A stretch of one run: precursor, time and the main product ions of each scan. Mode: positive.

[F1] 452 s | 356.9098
71.0864	3
80.9482	4
81.0700	3
90.9766	100
128.8970	3
220.9346	44
288.9230	11

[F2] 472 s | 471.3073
80.9478	11
90.9766	9
140.0684	7
471.3058	100

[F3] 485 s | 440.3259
57.0704	1
87.0440	1
90.9767	4
158.0340	16
158.9642	2
160.0496	2
199.0727	2
305.2809	7
306.2843	1
440.3261	100

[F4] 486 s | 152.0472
58.0655	4
59.0734	6
73.0289	2
78.9989	5
87.0041	11
88.0043	100
89.0020	17
97.0096	50
98.0072	10
100.0143	16
106.0149	2
109.0196	3
111.0203	21
112.0178	4
113.9636	4
115.9641	23
116.9719	3
117.9595	4
128.0196	1
131.9742	2
133.9747	14
135.9702	2
138.9800	10
140.9756	2
152.0472	20

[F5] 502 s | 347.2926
69.0086	5
80.9480	22
90.9766	57
91.9975	5
107.9670	6
138.1592	7
184.8893	24
256.1191	6
347.2923	100

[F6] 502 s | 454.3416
80.9482	2
90.9766	4
107.9670	1
157.1554	1
172.0492	14
182.8951	1
305.2815	9
307.2523	1
368.7147	1
454.3420	100

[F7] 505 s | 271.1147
72.0892	4
135.0027	19
149.9810	5
162.8602	5
184.8890	42
271.1151	100

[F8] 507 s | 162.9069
50.9823	13
90.9765	21
105.0335	100
116.0705	21

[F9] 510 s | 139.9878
56.9652	2
57.9352	9
58.0655	2
59.0607	1
72.9373	4
74.0967	100
85.0761	1
93.0450	1
98.0714	3
98.0965	2
98.9612	4
98.9841	4
99.0917	2
112.0870	2
113.9637	6
114.0889	9
116.9719	82
121.0399	8
122.0708	1
131.9746	2
139.9878	9

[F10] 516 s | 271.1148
57.0706	5
86.9065	4
120.9820	4
135.0023	19
148.0864	6
184.8884	41
185.8891	6
230.1412	6
259.1977	4
271.1151	100

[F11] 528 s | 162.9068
80.9482	27
90.9765	22
102.0748	25
105.0334	100
116.0703	41
162.9068	47

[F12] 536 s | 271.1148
124.0868	4
135.0028	19
162.9977	5
184.8888	55
225.1082	4
230.1401	5
233.1046	3
271.1150	100

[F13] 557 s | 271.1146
80.0173	3
124.1664	3
135.0032	25
148.0868	5
162.9978	4
184.8892	35
185.8896	4
225.1078	4
230.1396	5
271.1149	100

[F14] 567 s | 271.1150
90.9764	4
128.9556	4
135.0027	35
147.1167	3
162.9982	8
176.1078	3
184.8887	19
212.7864	3
230.1387	4
271.1154	100

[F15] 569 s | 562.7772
69.0699	4
90.9766	100
158.9643	68
226.9514	12
334.7784	6
513.0249	6

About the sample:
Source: Mus musculus
MS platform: Q Exactive
Preparation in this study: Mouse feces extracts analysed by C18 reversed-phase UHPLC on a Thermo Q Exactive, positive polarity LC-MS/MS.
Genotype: wild type
Material: feces
Medium: low-fat diet
Study: SEED - Fpr1
